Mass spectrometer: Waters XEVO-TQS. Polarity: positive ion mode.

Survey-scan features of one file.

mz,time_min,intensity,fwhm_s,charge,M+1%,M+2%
607.896,8.69,5.7e6,70,-,-,-
651.998,8.69,5.6e6,41,-,-,-
358.121,8.69,5.5e6,35,-,-,-
535.437,8.69,4.8e6,19,-,-,-
358.313,8.74,5.5e6,38,-,-,-
667.232,8.74,5.4e6,51,-,-,-
491.333,8.74,5.2e6,35,-,-,-
652.254,8.74,4.0e6,25,-,-,-
496.070,8.79,6.0e6,38,-,-,-
519.882,8.79,5.8e6,32,-,-,-
534.925,8.79,5.6e6,98,-,-,-
446.589,8.79,5.1e6,32,-,-,-
358.249,8.90,4.9e6,41,-,-,-
650.078,8.90,4.9e6,13,-,-,-
140.073,8.95,5.2e6,16,-,-,-
608.408,9.00,5.7e6,22,-,-,-
491.141,9.00,4.7e6,32,-,-,-
564.370,9.00,4.6e6,38,-,-,-
584.661,9.11,5.1e6,25,-,-,-
533.581,9.11,4.9e6,16,-,-,-
445.629,9.16,5.4e6,28,-,-,-
474.306,9.21,6.0e6,57,-,-,-
752.362,9.21,5.9e6,35,-,-,-
